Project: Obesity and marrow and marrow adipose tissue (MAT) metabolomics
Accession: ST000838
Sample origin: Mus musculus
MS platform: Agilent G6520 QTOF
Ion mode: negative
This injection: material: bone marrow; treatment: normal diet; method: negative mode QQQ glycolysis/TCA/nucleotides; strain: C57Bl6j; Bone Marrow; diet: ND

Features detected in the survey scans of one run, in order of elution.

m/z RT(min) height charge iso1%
484.051 21.97 1.5e3 - -
462.273 21.97 1.3e3 - -
230.531 21.99 1.6e3 - -
374.124 21.99 1.2e3 - -
749.253 22.00 2.0e3 - -
281.250 22.00 1.5e3 - -
366.889 22.00 1.2e3 - -
128.036 22.44 4.0e3 - -
467.040 22.44 1.6e3 2 49
442.019 22.44 1.1e3 - -
256.238 22.44 1.1e3 - -
489.572 22.45 5.1e3 2 76
766.110 22.45 2.1e3 1 31
233.926 22.45 2.0e3 - -
382.551 22.45 1.4e3 - -
407.282 22.45 1.3e3 1 28
154.947 22.47 3.3e3 - -
234.922 22.47 2.1e3 - -
489.280 22.47 1.8e3 1 41
503.278 22.47 1.1e3 - -
558.067 22.49 1.5e3 1 27
463.268 22.49 1.4e3 - -
288.911 22.50 3.4e3 - -
466.546 22.50 1.5e3 - -
174.953 22.50 1.3e3 - -
366.888 22.50 1.3e3 - -
478.554 22.52 4.8e3 2 42
283.265 22.52 4.5e3 - -
336.900 22.52 2.0e3 - -
210.933 22.53 2.8e3 - -
433.297 22.53 1.4e3 - -
281.250 22.53 1.4e3 - -
312.907 22.53 1.3e3 - -
207.070 22.53 1.2e3 - -
255.234 22.55 4.6e3 - -
487.285 22.55 3.5e3 - -
364.890 22.55 2.3e3 - -
292.893 22.55 2.3e3 - -
287.912 22.55 1.7e3 - -
175.044 22.57 3.4e3 - -
306.078 22.57 2.8e3 - -
310.903 22.57 2.1e3 - -
325.021 22.57 1.3e3 - -
173.958 22.57 1.2e3 - -
258.922 22.58 2.0e3 - -
247.043 22.58 1.6e3 - -
914.893 22.58 1.2e3 2 104
461.271 22.60 2.8e3 - -
287.912 22.92 1.3e3 - -
208.935 22.93 4.8e3 - -
255.234 22.93 3.7e3 1 24
283.265 22.93 3.4e3 - -
128.036 22.93 3.1e3 - -
175.043 22.93 3.1e3 - -
288.910 22.93 2.9e3 - -
154.947 22.93 2.6e3 - -
487.285 22.93 2.6e3 - -
210.932 22.93 2.2e3 - -
306.077 22.93 2.1e3 - -
461.270 22.93 2.1e3 - -
364.891 22.93 2.0e3 - -
292.893 22.93 1.8e3 - -
310.902 22.93 1.6e3 - -
489.280 22.93 1.4e3 - -
325.019 22.93 1.3e3 - -
426.023 22.93 1.2e3 - -
281.250 22.93 1.1e3 - -
433.297 22.93 1.1e3 - -
463.269 22.93 1.1e3 - -
258.922 22.95 1.3e3 - -
208.935 23.26 4.3e3 - -
255.235 23.26 3.6e3 - -
283.266 23.26 3.5e3 1 18
288.911 23.26 3.2e3 - -
128.036 23.26 2.7e3 - -
175.044 23.26 2.7e3 - -
487.285 23.26 2.7e3 1 28
154.947 23.26 2.3e3 - -
210.933 23.26 2.3e3 - -
461.270 23.26 2.0e3 - -
306.078 23.26 1.9e3 - -
292.893 23.26 1.8e3 - -
310.904 23.26 1.8e3 - -
234.924 23.26 1.7e3 - -
364.892 23.26 1.7e3 - -
233.925 23.26 1.5e3 - -
287.913 23.26 1.2e3 - -
558.067 23.26 1.2e3 - -
174.955 23.26 1.2e3 - -
247.041 23.28 1.1e3 - -
255.233 23.55 3.1e3 - -
283.265 24.41 2.8e3 - -
255.234 24.41 2.7e3 - -
128.036 24.41 2.6e3 - -
310.903 24.81 1.2e3 - -
336.899 24.91 1.9e3 - -
175.043 24.91 1.8e3 - -
59.014 25.01 1.2e3 - -
286.914 25.02 3.9e3 - -
210.932 25.02 1.4e3 - -
396.867 25.02 1.1e3 - -
364.890 25.04 1.5e3 - -
312.908 25.04 1.1e3 - -
208.935 25.05 2.7e3 - -
234.923 25.05 1.3e3 - -
306.078 25.05 1.2e3 - -
306.078 25.24 1.1e3 - -
248.974 25.25 2.3e3 - -
233.925 25.34 1.3e3 - -
286.913 25.44 4.4e3 - -
208.935 25.44 3.3e3 1 11
364.891 25.44 1.6e3 - -
396.869 25.44 1.1e3 - -
154.948 25.45 2.9e3 - -
292.892 25.49 1.6e3 - -
175.044 25.50 2.0e3 - -
283.266 25.54 2.3e3 - -
255.234 25.54 2.2e3 - -
248.974 25.62 2.2e3 - -
336.900 25.62 2.0e3 - -
59.014 25.75 1.6e3 - -
286.912 26.00 4.6e3 - -
310.904 26.00 1.3e3 - -
312.908 26.18 1.3e3 - -
286.913 26.20 4.7e3 - -
258.922 26.20 1.8e3 - -
210.932 26.20 1.5e3 - -
336.900 26.46 1.8e3 - -
59.015 26.56 1.9e3 - -
487.288 26.75 1.2e3 - -
255.235 26.76 2.5e3 - -
461.273 26.76 1.7e3 - -
207.070 26.76 1.1e3 - -
488.288 26.96 1.9e3 - -
407.281 26.98 2.1e3 1 30
501.271 26.98 1.2e3 - -
513.298 26.98 1.2e3 - -
292.894 26.99 2.3e3 1 25
503.279 26.99 1.9e3 - -
173.959 26.99 1.4e3 - -
312.908 26.99 1.2e3 - -
154.948 27.01 3.9e3 - -
433.299 27.01 3.0e3 1 27
325.020 27.01 1.4e3 - -
174.956 27.03 1.2e3 - -
473.272 27.03 1.2e3 - -
530.323 27.03 1.1e3 - -
366.889 27.03 1.1e3 - -
470.261 27.03 1.0e3 1 45
330.981 27.04 1.5e3 - -
230.988 27.04 1.3e3 - -
280.984 27.04 1.2e3 - -
504.301 27.04 1.1e3 - -
394.976 27.04 1.0e3 - -
407.284 27.06 2.2e3 - -
258.923 27.06 2.1e3 - -
444.245 27.06 1.3e3 - -
461.271 27.08 4.6e3 1 35
489.281 27.08 3.0e3 1 29
380.979 27.08 2.2e3 - -
470.257 27.08 1.1e3 - -
444.976 27.09 1.2e3 - -
430.976 27.09 1.1e3 - -
265.148 27.29 1.1e3 - -
421.228 27.33 1.8e3 1 28
311.169 27.41 2.4e3 1 26
281.251 27.41 2.1e3 1 29
325.185 27.41 1.8e3 - -
525.668 27.41 1.0e3 - -
311.171 27.43 2.7e3 1 23
530.325 27.44 1.1e3 - -
249.032 27.56 1.1e3 - -
490.282 27.67 1.0e3 - -
311.171 27.69 1.1e3 - -
473.270 27.71 1.1e3 - -
462.273 27.72 1.2e3 - -
515.287 27.77 1.3e3 - -
501.268 27.79 1.2e3 - -
530.319 27.91 1.1e3 - -
513.298 27.91 1.1e3 - -
249.033 27.96 1.6e3 - -
336.900 27.97 2.2e3 - -
274.056 28.01 1.1e3 - -
306.076 28.02 1.2e3 - -
279.234 28.06 1.2e3 - -
366.891 28.19 1.3e3 - -
488.287 28.21 1.7e3 - -
327.018 28.21 1.3e3 - -
370.871 28.21 1.2e3 - -
249.036 28.22 1.8e3 - -
515.282 28.24 1.1e3 - -
249.031 28.37 1.6e3 - -
174.955 28.39 1.2e3 - -
488.281 28.42 1.5e3 - -
209.935 28.44 1.3e3 - -
407.282 28.45 1.4e3 - -
444.239 28.47 1.1e3 - -
488.285 28.49 1.5e3 - -
470.259 28.49 1.3e3 - -
513.297 28.49 1.1e3 - -
